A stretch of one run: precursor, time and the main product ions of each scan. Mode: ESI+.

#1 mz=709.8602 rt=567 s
|| mz || I(rel) ||
|| 81.0322 || 7 ||
|| 87.0446 || 10 ||
|| 99.0800 || 11 ||
|| 108.0855 || 27 ||
|| 115.0753 || 20 ||
|| 117.0910 || 32 ||
|| 137.1071 || 18 ||
|| 157.1203 || 9 ||
|| 166.1279 || 11 ||
|| 175.1337 || 19 ||
|| 185.1148 || 3 ||
|| 195.1477 || 9 ||
|| 215.1637 || 4 ||
|| 233.1758 || 12 ||
|| 291.2218 || 4 ||
|| 337.1042 || 15 ||
|| 365.1354 || 100 ||
|| 366.1399 || 27 ||
|| 367.2752 || 4 ||
|| 389.2547 || 4 ||
|| 447.2863 || 8 ||
|| 505.3390 || 10 ||
|| 506.3376 || 3 ||
|| 563.3776 || 5 ||
|| 621.4240 || 7 ||
|| 622.4230 || 4 ||
|| 679.4577 || 5 ||
|| 707.4940 || 3 ||

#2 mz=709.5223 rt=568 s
|| mz || I(rel) ||
|| 79.0647 || 3 ||
|| 87.0438 || 10 ||
|| 99.0812 || 8 ||
|| 108.0852 || 25 ||
|| 115.0766 || 15 ||
|| 117.0909 || 25 ||
|| 137.1048 || 8 ||
|| 157.1027 || 8 ||
|| 157.1228 || 18 ||
|| 166.1268 || 12 ||
|| 175.1324 || 21 ||
|| 186.1249 || 4 ||
|| 195.1480 || 6 ||
|| 215.1627 || 5 ||
|| 233.1741 || 17 ||
|| 313.1933 || 4 ||
|| 337.1035 || 9 ||
|| 338.1073 || 4 ||
|| 365.1352 || 100 ||
|| 366.1409 || 28 ||
|| 371.2332 || 4 ||
|| 389.2445 || 4 ||
|| 447.2942 || 12 ||
|| 505.3353 || 8 ||
|| 563.3737 || 13 ||
|| 564.3815 || 3 ||
|| 621.4236 || 9 ||
|| 679.4597 || 9 ||

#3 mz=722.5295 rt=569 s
|| mz || I(rel) ||
|| 99.0801 || 48 ||
|| 117.0915 || 68 ||
|| 157.1035 || 39 ||
|| 157.1237 || 50 ||
|| 175.1341 || 55 ||
|| 233.1745 || 41 ||
|| 337.1052 || 45 ||
|| 351.2274 || 30 ||
|| 380.2459 || 59 ||
|| 389.2518 || 58 ||
|| 409.2672 || 85 ||
|| 409.7669 || 43 ||
|| 438.2898 || 100 ||
|| 447.2925 || 70 ||
|| 467.3077 || 69 ||
|| 467.8115 || 68 ||
|| 468.3148 || 31 ||
|| 496.3301 || 66 ||
|| 496.8353 || 42 ||
|| 505.3339 || 43 ||
|| 525.3480 || 31 ||
|| 525.8597 || 34 ||
|| 554.3706 || 48 ||
|| 554.8701 || 31 ||
|| 563.3775 || 59 ||
|| 583.8919 || 31 ||
|| 621.4170 || 51 ||
|| 679.4581 || 44 ||

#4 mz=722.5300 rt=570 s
|| mz || I(rel) ||
|| 117.0903 || 58 ||
|| 157.1035 || 42 ||
|| 175.1334 || 59 ||
|| 186.1248 || 48 ||
|| 233.1747 || 46 ||
|| 313.2011 || 57 ||
|| 337.1036 || 35 ||
|| 371.2397 || 55 ||
|| 380.2452 || 72 ||
|| 389.2516 || 64 ||
|| 409.2644 || 75 ||
|| 409.7726 || 52 ||
|| 438.2872 || 83 ||
|| 438.7897 || 76 ||
|| 439.2949 || 41 ||
|| 447.2912 || 69 ||
|| 467.3105 || 73 ||
|| 467.8112 || 64 ||
|| 496.3300 || 100 ||
|| 496.8324 || 56 ||
|| 505.3361 || 65 ||
|| 525.3512 || 61 ||
|| 554.3750 || 59 ||
|| 563.3792 || 56 ||
|| 583.3945 || 48 ||
|| 621.4163 || 61 ||
|| 622.4235 || 39 ||
|| 679.4598 || 68 ||

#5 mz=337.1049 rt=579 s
|| mz || I(rel) ||
|| 335.1794 || 8 ||
|| 337.1042 || 100 ||

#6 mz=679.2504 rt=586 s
|| mz || I(rel) ||
|| 337.1051 || 46 ||
|| 338.1082 || 9 ||
|| 365.1357 || 100 ||
|| 366.1392 || 27 ||
|| 367.1393 || 3 ||

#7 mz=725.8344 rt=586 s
|| mz || I(rel) ||
|| 108.0855 || 5 ||
|| 117.0905 || 7 ||
|| 157.1210 || 5 ||
|| 175.1313 || 6 ||
|| 186.1263 || 5 ||
|| 233.1763 || 3 ||
|| 313.1973 || 3 ||
|| 337.1054 || 5 ||
|| 351.2257 || 6 ||
|| 380.2477 || 3 ||
|| 389.2520 || 4 ||
|| 409.2699 || 5 ||
|| 438.2885 || 8 ||
|| 447.2914 || 4 ||
|| 467.3110 || 9 ||
|| 467.8136 || 2 ||
|| 468.3143 || 3 ||
|| 496.3287 || 5 ||
|| 496.8355 || 3 ||
|| 505.3322 || 4 ||
|| 525.3518 || 3 ||
|| 525.8489 || 4 ||
|| 554.8823 || 2 ||
|| 563.3837 || 4 ||
|| 583.3945 || 3 ||
|| 621.4192 || 5 ||
|| 679.4579 || 6 ||
|| 725.8337 || 100 ||

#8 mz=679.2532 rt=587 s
|| mz || I(rel) ||
|| 337.1057 || 51 ||
|| 338.1077 || 14 ||
|| 365.1358 || 100 ||
|| 366.1392 || 25 ||

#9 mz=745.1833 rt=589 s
|| mz || I(rel) ||
|| 87.0428 || 5 ||
|| 117.0887 || 6 ||
|| 175.1335 || 4 ||
|| 322.2137 || 5 ||
|| 337.1055 || 14 ||
|| 409.2679 || 7 ||
|| 438.2916 || 13 ||
|| 438.7977 || 5 ||
|| 447.2892 || 7 ||
|| 467.3091 || 6 ||
|| 496.3328 || 7 ||
|| 496.8339 || 5 ||
|| 505.3361 || 7 ||
|| 525.3580 || 4 ||
|| 554.3774 || 4 ||
|| 563.3746 || 4 ||
|| 583.3919 || 4 ||
|| 621.4128 || 5 ||
|| 679.4551 || 4 ||
|| 680.4700 || 6 ||
|| 725.4978 || 5 ||
|| 737.4903 || 4 ||
|| 745.1803 || 100 ||

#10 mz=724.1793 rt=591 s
|| mz || I(rel) ||
|| 99.0811 || 25 ||
|| 108.0851 || 25 ||
|| 115.0755 || 55 ||
|| 117.0899 || 100 ||
|| 157.1219 || 54 ||
|| 175.1329 || 84 ||
|| 186.1265 || 39 ||
|| 233.1693 || 34 ||
|| 302.2146 || 25 ||
|| 313.1970 || 34 ||
|| 337.1044 || 51 ||
|| 380.2491 || 31 ||
|| 389.2541 || 76 ||
|| 409.2749 || 37 ||
|| 438.2906 || 56 ||
|| 438.7923 || 44 ||
|| 447.2900 || 29 ||
|| 467.3060 || 48 ||
|| 467.8108 || 41 ||
|| 495.3178 || 30 ||
|| 496.3331 || 39 ||
|| 496.8293 || 36 ||
|| 505.3329 || 55 ||
|| 554.3743 || 32 ||
|| 554.8732 || 34 ||
|| 563.3772 || 50 ||
|| 621.4279 || 41 ||
|| 679.4576 || 35 ||

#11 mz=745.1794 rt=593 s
|| mz || I(rel) ||
|| 175.1321 || 4 ||
|| 185.1242 || 5 ||
|| 186.1253 || 10 ||
|| 244.1654 || 5 ||
|| 261.1376 || 4 ||
|| 337.1059 || 10 ||
|| 371.2428 || 4 ||
|| 380.2472 || 5 ||
|| 389.2515 || 8 ||
|| 409.2679 || 9 ||
|| 438.2836 || 10 ||
|| 438.7872 || 4 ||
|| 439.2930 || 5 ||
|| 447.2960 || 13 ||
|| 467.3102 || 10 ||
|| 467.8147 || 4 ||
|| 496.3222 || 4 ||
|| 505.3320 || 5 ||
|| 506.3398 || 4 ||
|| 525.3517 || 4 ||
|| 554.8813 || 4 ||
|| 563.3742 || 4 ||
|| 583.3865 || 4 ||
|| 621.4089 || 4 ||
|| 622.4259 || 5 ||
|| 679.4583 || 4 ||
|| 737.4988 || 6 ||
|| 745.1825 || 100 ||

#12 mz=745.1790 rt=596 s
|| mz || I(rel) ||
|| 117.0903 || 3 ||
|| 175.1340 || 6 ||
|| 313.1992 || 4 ||
|| 322.2067 || 3 ||
|| 337.1012 || 7 ||
|| 380.2445 || 3 ||
|| 380.7500 || 3 ||
|| 389.2536 || 4 ||
|| 409.2726 || 8 ||
|| 438.2881 || 6 ||
|| 438.7895 || 4 ||
|| 447.2933 || 6 ||
|| 467.3117 || 9 ||
|| 467.8072 || 3 ||
|| 496.3237 || 7 ||
|| 496.8343 || 6 ||
|| 505.3411 || 4 ||
|| 525.3495 || 4 ||
|| 554.3696 || 6 ||
|| 563.3809 || 6 ||
|| 583.8940 || 3 ||
|| 612.4180 || 5 ||
|| 612.9294 || 2 ||
|| 621.4189 || 6 ||
|| 679.4529 || 6 ||
|| 737.5070 || 9 ||
|| 738.5029 || 3 ||
|| 745.1787 || 100 ||

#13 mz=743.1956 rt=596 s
|| mz || I(rel) ||
|| 99.0800 || 29 ||
|| 117.0916 || 66 ||
|| 157.1245 || 31 ||
|| 175.1279 || 52 ||
|| 186.1255 || 39 ||
|| 215.1449 || 30 ||
|| 233.1782 || 35 ||
|| 337.1086 || 92 ||
|| 351.2273 || 51 ||
|| 380.2450 || 61 ||
|| 389.2561 || 51 ||
|| 409.2696 || 98 ||
|| 409.7708 || 48 ||
|| 438.2911 || 68 ||
|| 447.2958 || 54 ||
|| 467.3117 || 91 ||
|| 467.8127 || 46 ||
|| 496.3324 || 63 ||
|| 496.8386 || 58 ||
|| 505.3409 || 40 ||
|| 525.3475 || 57 ||
|| 554.3812 || 58 ||
|| 563.3697 || 75 ||
|| 583.4027 || 36 ||
|| 583.8932 || 28 ||
|| 621.4161 || 42 ||
|| 679.4626 || 60 ||
|| 737.4976 || 100 ||

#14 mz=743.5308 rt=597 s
|| mz || I(rel) ||
|| 99.0769 || 36 ||
|| 117.0911 || 100 ||
|| 157.1236 || 54 ||
|| 175.1345 || 85 ||
|| 186.1236 || 43 ||
|| 233.1757 || 58 ||
|| 337.1035 || 72 ||
|| 380.2487 || 43 ||
|| 389.2534 || 65 ||
|| 409.2694 || 66 ||
|| 438.2842 || 61 ||
|| 438.7908 || 60 ||
|| 445.2762 || 36 ||
|| 447.2903 || 46 ||
|| 467.3151 || 90 ||
|| 467.8080 || 49 ||
|| 496.3407 || 64 ||
|| 505.3349 || 45 ||
|| 506.3331 || 40 ||
|| 525.3456 || 58 ||
|| 525.8458 || 52 ||
|| 554.3747 || 49 ||
|| 563.3762 || 79 ||
|| 583.8959 || 35 ||
|| 612.4073 || 41 ||
|| 621.4187 || 53 ||
|| 679.4609 || 64 ||
|| 737.4962 || 53 ||

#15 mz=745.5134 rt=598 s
|| mz || I(rel) ||
|| 99.0807 || 5 ||
|| 117.0902 || 10 ||
|| 175.1315 || 8 ||
|| 186.1262 || 6 ||
|| 233.1735 || 4 ||
|| 247.8266 || 4 ||
|| 337.1028 || 5 ||
|| 380.2477 || 6 ||
|| 389.2502 || 8 ||
|| 409.2747 || 4 ||
|| 438.2911 || 7 ||
|| 438.7891 || 5 ||
|| 447.2925 || 10 ||
|| 467.3120 || 9 ||
|| 467.8150 || 9 ||
|| 496.3301 || 11 ||
|| 496.8304 || 8 ||
|| 505.3340 || 6 ||
|| 525.3487 || 5 ||
|| 525.8508 || 5 ||
|| 554.3856 || 4 ||
|| 554.8783 || 4 ||
|| 563.3792 || 5 ||
|| 583.3864 || 6 ||
|| 621.4188 || 6 ||
|| 679.4604 || 8 ||
|| 737.4990 || 7 ||
|| 745.5167 || 100 ||

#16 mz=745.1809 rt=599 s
|| mz || I(rel) ||
|| 117.0915 || 6 ||
|| 157.1215 || 4 ||
|| 175.1350 || 5 ||
|| 186.1255 || 4 ||
|| 337.1015 || 5 ||
|| 371.2394 || 3 ||
|| 380.2476 || 6 ||
|| 389.2529 || 5 ||
|| 409.2686 || 11 ||
|| 438.2898 || 7 ||
|| 438.7955 || 3 ||
|| 447.2905 || 7 ||
|| 467.3108 || 9 ||
|| 467.8112 || 6 ||
|| 496.3287 || 6 ||
|| 496.8331 || 5 ||
|| 505.3358 || 6 ||
|| 525.3489 || 9 ||
|| 525.8487 || 3 ||
|| 554.3713 || 5 ||
|| 563.3751 || 5 ||
|| 583.3970 || 6 ||
|| 612.4125 || 4 ||
|| 621.4171 || 7 ||
|| 679.4641 || 5 ||
|| 737.5056 || 5 ||
|| 738.5110 || 4 ||
|| 745.1817 || 100 ||

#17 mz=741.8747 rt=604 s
|| mz || I(rel) ||
|| 99.0807 || 30 ||
|| 117.0899 || 70 ||
|| 175.1323 || 40 ||
|| 186.1237 || 34 ||
|| 233.1752 || 37 ||
|| 313.1981 || 31 ||
|| 351.2254 || 35 ||
|| 380.2465 || 57 ||
|| 380.7425 || 29 ||
|| 389.2498 || 51 ||
|| 409.2698 || 54 ||
|| 409.7719 || 38 ||
|| 438.2862 || 100 ||
|| 438.7893 || 35 ||
|| 447.2932 || 63 ||
|| 467.3086 || 72 ||
|| 467.8123 || 47 ||
|| 468.3067 || 28 ||
|| 496.3318 || 75 ||
|| 496.8368 || 37 ||
|| 505.3342 || 63 ||
|| 525.3531 || 55 ||
|| 525.8509 || 45 ||
|| 554.3683 || 50 ||
|| 563.3763 || 37 ||
|| 621.4135 || 30 ||
|| 679.4567 || 47 ||
|| 737.5029 || 72 ||

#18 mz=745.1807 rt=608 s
|| mz || I(rel) ||
|| 99.0803 || 4 ||
|| 117.0912 || 8 ||
|| 157.1032 || 3 ||
|| 157.1213 || 3 ||
|| 175.1342 || 3 ||
|| 186.1250 || 4 ||
|| 337.1038 || 3 ||
|| 351.2247 || 5 ||
|| 380.2495 || 5 ||
|| 389.2499 || 5 ||
|| 409.2723 || 7 ||
|| 409.7695 || 3 ||
|| 438.2884 || 8 ||
|| 438.7938 || 4 ||
|| 447.2935 || 7 ||
|| 467.3091 || 7 ||
|| 467.8135 || 7 ||
|| 496.3293 || 9 ||
|| 496.8302 || 5 ||
|| 505.3300 || 6 ||
|| 525.3520 || 5 ||
|| 525.8519 || 3 ||
|| 554.3725 || 5 ||
|| 563.3755 || 5 ||
|| 621.4149 || 4 ||
|| 679.4600 || 6 ||
|| 737.5013 || 7 ||
|| 745.1813 || 100 ||

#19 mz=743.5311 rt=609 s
|| mz || I(rel) ||
|| 87.0444 || 32 ||
|| 117.0905 || 89 ||
|| 175.1318 || 40 ||
|| 186.1237 || 48 ||
|| 233.1740 || 42 ||
|| 351.2247 || 36 ||
|| 380.2553 || 36 ||
|| 380.7486 || 42 ||
|| 389.2491 || 66 ||
|| 409.2694 || 80 ||
|| 438.2889 || 100 ||
|| 438.7895 || 34 ||
|| 447.2913 || 61 ||
|| 467.3118 || 83 ||
|| 467.8128 || 44 ||
|| 496.3298 || 72 ||
|| 496.8337 || 43 ||
|| 505.3368 || 54 ||
|| 525.3529 || 78 ||
|| 525.8558 || 40 ||
|| 554.3720 || 44 ||
|| 554.8665 || 37 ||
|| 563.3765 || 67 ||
|| 583.3986 || 39 ||
|| 621.4168 || 48 ||
|| 679.4642 || 71 ||
|| 737.5037 || 64 ||
|| 738.5010 || 35 ||

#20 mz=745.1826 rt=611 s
|| mz || I(rel) ||
|| 117.0912 || 7 ||
|| 175.1336 || 6 ||
|| 186.1235 || 5 ||
|| 313.2015 || 4 ||
|| 331.2106 || 3 ||
|| 351.2260 || 4 ||
|| 380.2487 || 5 ||
|| 389.2516 || 7 ||
|| 409.2686 || 8 ||
|| 409.7702 || 6 ||
|| 438.2908 || 9 ||
|| 438.7914 || 4 ||
|| 447.2923 || 6 ||
|| 467.3092 || 9 ||
|| 467.8083 || 4 ||
|| 496.3299 || 7 ||
|| 496.8329 || 5 ||
|| 505.3344 || 6 ||
|| 525.3535 || 6 ||
|| 525.8517 || 4 ||
|| 554.3681 || 5 ||
|| 563.3785 || 5 ||
|| 583.3906 || 5 ||
|| 621.4167 || 6 ||
|| 679.4618 || 7 ||
|| 737.5023 || 7 ||
|| 738.4997 || 5 ||
|| 745.1802 || 100 ||

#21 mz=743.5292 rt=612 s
|| mz || I(rel) ||
|| 99.0788 || 34 ||
|| 117.0909 || 100 ||
|| 175.1323 || 69 ||
|| 233.1718 || 50 ||
|| 351.2262 || 51 ||
|| 380.2482 || 46 ||
|| 380.7465 || 30 ||
|| 389.2510 || 78 ||
|| 409.2667 || 81 ||
|| 409.7673 || 43 ||
|| 438.2897 || 98 ||
|| 438.7915 || 66 ||
|| 447.2929 || 72 ||
|| 467.3120 || 96 ||
|| 467.8103 || 67 ||
|| 496.3309 || 97 ||
|| 496.8332 || 46 ||
|| 505.3332 || 53 ||
|| 525.3521 || 61 ||
|| 525.8510 || 52 ||
|| 554.3753 || 59 ||
|| 554.8723 || 41 ||
|| 563.3776 || 38 ||
|| 583.3956 || 47 ||
|| 621.4171 || 77 ||
|| 679.4546 || 66 ||
|| 737.5001 || 89 ||
|| 738.5046 || 44 ||

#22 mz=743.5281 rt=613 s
|| mz || I(rel) ||
|| 117.0909 || 68 ||
|| 175.1324 || 56 ||
|| 186.1237 || 50 ||
|| 233.1729 || 39 ||
|| 313.1978 || 31 ||
|| 342.2232 || 32 ||
|| 380.2475 || 64 ||
|| 389.2556 || 65 ||
|| 409.2673 || 78 ||
|| 409.7684 || 43 ||
|| 438.2888 || 100 ||
|| 438.7921 || 40 ||
|| 447.2926 || 94 ||
|| 467.3072 || 79 ||
|| 467.8126 || 54 ||
|| 496.3273 || 86 ||
|| 496.8384 || 39 ||
|| 505.3359 || 67 ||
|| 525.3481 || 70 ||
|| 525.8557 || 46 ||
|| 554.3723 || 56 ||
|| 563.3810 || 59 ||
|| 583.8917 || 31 ||
|| 621.4167 || 59 ||
|| 622.4188 || 31 ||
|| 679.4599 || 57 ||
|| 737.5050 || 94 ||
|| 738.5074 || 32 ||

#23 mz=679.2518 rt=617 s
|| mz || I(rel) ||
|| 337.1042 || 51 ||
|| 338.1048 || 8 ||
|| 365.1358 || 100 ||
|| 366.1400 || 23 ||

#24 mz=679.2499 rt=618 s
|| mz || I(rel) ||
|| 337.1057 || 45 ||
|| 338.1065 || 9 ||
|| 365.1358 || 100 ||
|| 366.1395 || 19 ||

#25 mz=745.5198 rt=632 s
|| mz || I(rel) ||
|| 115.0763 || 8 ||
|| 117.0891 || 11 ||
|| 157.1023 || 8 ||
|| 157.1212 || 9 ||
|| 175.1325 || 17 ||
|| 186.1265 || 9 ||
|| 351.2274 || 6 ||
|| 371.2387 || 7 ||
|| 380.2541 || 7 ||
|| 389.2553 || 9 ||
|| 409.2685 || 11 ||
|| 409.7686 || 8 ||
|| 438.2859 || 20 ||
|| 438.7896 || 15 ||
|| 447.2964 || 10 ||
|| 467.3115 || 27 ||
|| 467.8165 || 7 ||
|| 468.3136 || 7 ||
|| 496.3338 || 18 ||
|| 496.8321 || 7 ||
|| 505.3380 || 11 ||
|| 525.3493 || 13 ||
|| 563.3762 || 10 ||
|| 621.4282 || 8 ||
|| 679.4626 || 12 ||
|| 737.5043 || 14 ||
|| 738.5065 || 9 ||
|| 745.5148 || 100 ||

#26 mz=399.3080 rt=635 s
|| mz || I(rel) ||
|| 115.9630 || 12 ||
|| 116.9720 || 6 ||
|| 118.9673 || 3 ||
|| 133.9787 || 5 ||
|| 163.0807 || 4 ||
|| 247.9317 || 6 ||
|| 397.2887 || 6 ||
|| 397.3209 || 3 ||
|| 399.3086 || 100 ||

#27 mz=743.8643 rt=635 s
|| mz || I(rel) ||
|| 99.0808 || 39 ||
|| 117.0913 || 100 ||
|| 175.1353 || 86 ||
|| 262.1348 || 34 ||
|| 313.1990 || 42 ||
|| 337.1025 || 64 ||
|| 342.7230 || 48 ||
|| 380.2437 || 55 ||
|| 389.2520 || 46 ||
|| 409.2668 || 58 ||
|| 409.7695 || 36 ||
|| 429.2813 || 50 ||
|| 438.2912 || 50 ||
|| 438.7947 || 61 ||
|| 447.2943 || 92 ||
|| 467.3142 || 61 ||
|| 467.8160 || 50 ||
|| 496.3297 || 62 ||
|| 505.3358 || 65 ||
|| 525.3572 || 53 ||
|| 525.8569 || 38 ||
|| 554.3724 || 70 ||
|| 555.3754 || 35 ||
|| 563.3801 || 51 ||
|| 583.3870 || 68 ||
|| 621.4122 || 62 ||
|| 679.4556 || 68 ||
|| 737.4849 || 41 ||

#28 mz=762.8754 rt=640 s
|| mz || I(rel) ||
|| 115.0743 || 46 ||
|| 117.0909 || 51 ||
|| 157.1027 || 46 ||
|| 175.1336 || 69 ||
|| 186.1246 || 48 ||
|| 244.1650 || 31 ||
|| 273.1871 || 57 ||
|| 351.2274 || 35 ||
|| 380.2479 || 42 ||
|| 389.2493 || 68 ||
|| 409.2689 || 34 ||
|| 438.2910 || 60 ||
|| 447.2888 || 41 ||
|| 467.3073 || 54 ||
|| 467.8128 || 66 ||
|| 487.3144 || 31 ||
|| 496.3278 || 89 ||
|| 496.8355 || 77 ||
|| 497.3415 || 36 ||
|| 505.3331 || 42 ||
|| 525.3542 || 89 ||
|| 525.8577 || 42 ||
|| 554.3678 || 100 ||
|| 563.3733 || 68 ||
|| 583.3877 || 42 ||
|| 621.4150 || 44 ||
|| 679.4559 || 75 ||
|| 737.5090 || 55 ||

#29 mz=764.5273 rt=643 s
|| mz || I(rel) ||
|| 99.0802 || 10 ||
|| 115.0749 || 5 ||
|| 117.0909 || 10 ||
|| 157.1046 || 6 ||
|| 175.1335 || 5 ||
|| 186.1248 || 8 ||
|| 233.1733 || 9 ||
|| 380.2464 || 5 ||
|| 389.2542 || 9 ||
|| 409.2660 || 10 ||
|| 438.2879 || 15 ||
|| 447.2982 || 9 ||
|| 467.3114 || 13 ||
|| 467.8122 || 8 ||
|| 496.3293 || 12 ||
|| 496.8293 || 5 ||
|| 505.3314 || 13 ||
|| 525.3505 || 11 ||
|| 525.8599 || 9 ||
|| 554.3735 || 10 ||
|| 554.8860 || 6 ||
|| 563.3772 || 8 ||
|| 583.3943 || 8 ||
|| 621.4218 || 10 ||
|| 679.4547 || 9 ||
|| 737.5025 || 10 ||
|| 738.5049 || 8 ||
|| 764.5302 || 100 ||

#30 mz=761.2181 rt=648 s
|| mz || I(rel) ||
|| 117.0912 || 68 ||
|| 157.1235 || 46 ||
|| 175.1323 || 64 ||
|| 186.1231 || 55 ||
|| 232.1166 || 42 ||
|| 233.1743 || 52 ||
|| 351.2250 || 63 ||
|| 371.2412 || 46 ||
|| 380.2519 || 48 ||
|| 380.7458 || 38 ||
|| 389.2506 || 45 ||
|| 409.2673 || 87 ||
|| 409.7697 || 49 ||
|| 438.2889 || 81 ||
|| 438.7897 || 64 ||
|| 447.2910 || 100 ||
|| 467.3078 || 93 ||
|| 467.8125 || 45 ||
|| 496.3280 || 78 ||
|| 496.8225 || 51 ||
|| 505.3376 || 49 ||
|| 525.3477 || 56 ||
|| 554.3727 || 52 ||
|| 583.3959 || 47 ||
|| 612.9105 || 40 ||
|| 621.4152 || 62 ||
|| 679.4563 || 60 ||
|| 737.4998 || 53 ||

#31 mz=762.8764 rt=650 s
|| mz || I(rel) ||
|| 99.0801 || 49 ||
|| 117.0909 || 99 ||
|| 157.1240 || 45 ||
|| 175.1332 || 100 ||
|| 186.1237 || 43 ||
|| 232.1168 || 39 ||
|| 233.1747 || 43 ||
|| 244.1640 || 47 ||
|| 380.2517 || 45 ||
|| 389.2526 || 57 ||
|| 409.2661 || 72 ||
|| 409.7661 || 40 ||
|| 438.2859 || 68 ||
|| 447.2952 || 82 ||
|| 467.3156 || 90 ||
|| 496.3355 || 72 ||
|| 496.8333 || 59 ||
|| 505.3341 || 75 ||
|| 525.3508 || 51 ||
|| 554.3755 || 61 ||
|| 563.3745 || 39 ||
|| 583.3983 || 38 ||
|| 583.8965 || 36 ||
|| 612.4194 || 36 ||
|| 621.4156 || 54 ||
|| 622.4230 || 41 ||
|| 679.4620 || 90 ||
|| 737.5004 || 74 ||

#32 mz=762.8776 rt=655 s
|| mz || I(rel) ||
|| 81.0311 || 29 ||
|| 99.0795 || 40 ||
|| 115.0768 || 38 ||
|| 117.0910 || 60 ||
|| 175.1334 || 57 ||
|| 186.1248 || 31 ||
|| 215.1480 || 34 ||
|| 233.1761 || 42 ||
|| 380.2430 || 44 ||
|| 389.2527 || 55 ||
|| 409.2699 || 57 ||
|| 409.7698 || 35 ||
|| 438.2961 || 64 ||
|| 438.7886 || 59 ||
|| 447.2954 || 77 ||
|| 467.3119 || 100 ||
|| 467.8161 || 43 ||
|| 496.3314 || 85 ||
|| 525.3502 || 51 ||
|| 525.8564 || 34 ||
|| 554.3729 || 46 ||
|| 563.3788 || 62 ||
|| 583.3982 || 31 ||
|| 621.4174 || 61 ||
|| 679.4672 || 73 ||
|| 680.4626 || 30 ||
|| 737.5021 || 65 ||
|| 738.5043 || 33 ||

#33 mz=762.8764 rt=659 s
|| mz || I(rel) ||
|| 99.0811 || 54 ||
|| 115.0761 || 31 ||
|| 117.0909 || 100 ||
|| 157.1195 || 29 ||
|| 175.1358 || 41 ||
|| 186.1255 || 34 ||
|| 203.0916 || 28 ||
|| 261.1352 || 28 ||
|| 313.2002 || 31 ||
|| 380.2470 || 40 ||
|| 389.2513 || 49 ||
|| 438.2906 || 46 ||
|| 447.2938 || 59 ||
|| 467.3082 || 60 ||
|| 467.8113 || 42 ||
|| 496.3341 || 53 ||
|| 496.8358 || 33 ||
|| 505.3326 || 54 ||
|| 525.3522 || 36 ||
|| 525.8560 || 37 ||
|| 554.3752 || 40 ||
|| 563.3719 || 53 ||
|| 583.3929 || 36 ||
|| 612.4117 || 29 ||
|| 621.4213 || 39 ||
|| 679.4622 || 55 ||
|| 737.5028 || 53 ||
|| 738.4941 || 29 ||

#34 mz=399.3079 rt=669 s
|| mz || I(rel) ||
|| 115.9636 || 14 ||
|| 116.9702 || 6 ||
|| 117.9562 || 3 ||
|| 133.9751 || 7 ||
|| 135.9701 || 3 ||
|| 151.9810 || 3 ||
|| 163.0745 || 4 ||
|| 397.2887 || 4 ||
|| 399.3091 || 100 ||

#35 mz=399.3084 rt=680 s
|| mz || I(rel) ||
|| 115.9631 || 13 ||
|| 116.9700 || 3 ||
|| 117.9599 || 4 ||
|| 118.9652 || 4 ||
|| 133.9729 || 3 ||
|| 135.9692 || 3 ||
|| 159.9714 || 3 ||
|| 191.1460 || 4 ||
|| 248.0718 || 3 ||
|| 324.6535 || 3 ||
|| 352.6799 || 14 ||
|| 353.1845 || 3 ||
|| 353.6753 || 8 ||
|| 399.3084 || 100 ||

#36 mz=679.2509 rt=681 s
|| mz || I(rel) ||
|| 337.1047 || 39 ||
|| 338.1103 || 9 ||
|| 365.1365 || 100 ||
|| 366.1398 || 20 ||
|| 367.1416 || 4 ||

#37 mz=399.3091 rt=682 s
|| mz || I(rel) ||
|| 115.9644 || 4 ||
|| 116.9722 || 7 ||
|| 117.9586 || 5 ||
|| 133.9739 || 7 ||
|| 149.9874 || 4 ||
|| 248.0727 || 3 ||
|| 352.6794 || 13 ||
|| 353.1744 || 3 ||
|| 397.2862 || 3 ||
|| 399.3085 || 100 ||

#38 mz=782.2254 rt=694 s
|| mz || I(rel) ||
|| 99.0816 || 41 ||
|| 117.0908 || 97 ||
|| 137.1088 || 37 ||
|| 175.1312 || 91 ||
|| 186.1218 || 53 ||
|| 215.1470 || 73 ||
|| 233.1747 || 47 ||
|| 380.2458 || 63 ||
|| 409.2700 || 60 ||
|| 409.7683 || 33 ||
|| 438.2890 || 70 ||
|| 438.7899 || 42 ||
|| 447.2858 || 55 ||
|| 467.3098 || 100 ||
|| 496.3344 || 91 ||
|| 496.8270 || 76 ||
|| 505.3332 || 67 ||
|| 525.3550 || 77 ||
|| 525.8505 || 100 ||
|| 554.8793 || 53 ||
|| 563.3753 || 45 ||
|| 583.3983 || 33 ||
|| 583.8887 || 53 ||
|| 612.4258 || 45 ||
|| 621.4181 || 90 ||
|| 670.4659 || 34 ||
|| 679.4601 || 75 ||
|| 737.5017 || 66 ||

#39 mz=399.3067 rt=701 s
|| mz || I(rel) ||
|| 115.9630 || 12 ||
|| 116.9699 || 3 ||
|| 117.9591 || 5 ||
|| 133.9735 || 6 ||
|| 159.9694 || 2 ||
|| 247.9291 || 3 ||
|| 373.9598 || 2 ||
|| 399.3087 || 100 ||

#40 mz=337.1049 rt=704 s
|| mz || I(rel) ||
|| 115.9649 || 3 ||
|| 335.1893 || 11 ||
|| 337.1047 || 100 ||

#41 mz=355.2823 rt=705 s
|| mz || I(rel) ||
|| 103.0744 || 5 ||
|| 115.9646 || 11 ||
|| 133.9730 || 6 ||
|| 355.2820 || 100 ||

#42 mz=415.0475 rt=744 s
|| mz || I(rel) ||
|| 105.0337 || 33 ||
|| 149.0599 || 100 ||
|| 150.0629 || 8 ||
|| 150.9839 || 9 ||
|| 168.9942 || 5 ||
|| 195.0108 || 9 ||
|| 212.9847 || 12 ||
|| 230.9945 || 4 ||
|| 239.0011 || 18 ||
|| 265.0149 || 5 ||
|| 283.0269 || 21 ||

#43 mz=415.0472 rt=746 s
|| mz || I(rel) ||
|| 105.0333 || 31 ||
|| 149.0595 || 100 ||
|| 150.0645 || 7 ||
|| 150.9834 || 9 ||
|| 168.9967 || 3 ||
|| 195.0119 || 7 ||
|| 212.9850 || 9 ||
|| 230.9979 || 3 ||
|| 239.0012 || 15 ||
|| 257.0094 || 3 ||
|| 265.0175 || 4 ||
|| 283.0263 || 18 ||
|| 284.0279 || 4 ||

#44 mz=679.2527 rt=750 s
|| mz || I(rel) ||
|| 337.1056 || 50 ||
|| 338.1094 || 14 ||
|| 365.1359 || 100 ||
|| 366.1397 || 22 ||

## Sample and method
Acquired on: maXis
Sample: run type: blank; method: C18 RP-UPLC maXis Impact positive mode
